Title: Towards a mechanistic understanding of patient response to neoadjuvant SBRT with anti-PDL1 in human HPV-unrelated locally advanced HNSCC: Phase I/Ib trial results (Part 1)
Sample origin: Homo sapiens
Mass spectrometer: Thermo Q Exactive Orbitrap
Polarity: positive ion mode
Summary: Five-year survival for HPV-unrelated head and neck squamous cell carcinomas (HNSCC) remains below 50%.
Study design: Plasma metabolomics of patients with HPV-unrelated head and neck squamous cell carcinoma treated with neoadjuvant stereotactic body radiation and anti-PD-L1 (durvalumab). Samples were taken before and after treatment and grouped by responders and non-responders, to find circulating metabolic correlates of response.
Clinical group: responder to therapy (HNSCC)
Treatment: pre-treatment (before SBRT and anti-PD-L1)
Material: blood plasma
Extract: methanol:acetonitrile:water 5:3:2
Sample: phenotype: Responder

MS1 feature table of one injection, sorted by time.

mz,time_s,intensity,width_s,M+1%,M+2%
87.092,62,8.1e4,10,-,-
126.103,62,6.2e4,40,-,-
112.062,62,5.3e4,14,-,-
172.977,62,9.2e4,42,-,-
184.060,62,8.1e4,10,-,-
98.072,62,6.8e4,44,-,-
140.082,62,5.8e4,22,-,-
108.056,62,2.7e4,2,-,-
149.071,63,1.4e5,14,-,-
97.040,63,1.3e5,10,-,-
346.009,63,1.0e5,45,-,-
127.050,63,8.5e4,36,-,-
141.066,63,6.3e4,34,-,-
143.082,63,5.3e4,17,-,-
87.056,63,4.7e4,55,-,-
160.133,63,4.5e4,14,-,-
196.126,63,4.5e4,32,-,-
128.082,63,3.8e4,32,-,-
111.067,63,3.7e4,5,-,-
210.112,63,3.4e4,6,-,-
628.194,63,3.2e5,66,-,-
255.232,63,1.1e5,63,-,-
167.081,63,6.3e4,19,-,-
196.097,63,5.0e4,15,-,-
657.226,63,4.1e4,38,-,-
224.067,63,4.1e4,39,-,-
157.097,63,3.7e4,17,-,-
139.061,63,3.6e4,6,-,-
313.034,63,3.5e4,4,-,-
224.128,63,3.4e4,4,-,-
212.092,63,3.2e4,7,-,-
684.202,63,2.9e4,2,-,-
150.077,64,6.5e4,32,-,-
129.102,64,4.6e4,14,-,-
117.074,64,3.3e4,4,-,-
536.165,64,3.2e4,30,-,-
153.998,64,9.0e4,19,-,-
200.128,64,4.8e4,18,-,-
185.092,64,3.7e4,21,-,-
133.050,64,3.1e4,4,-,-
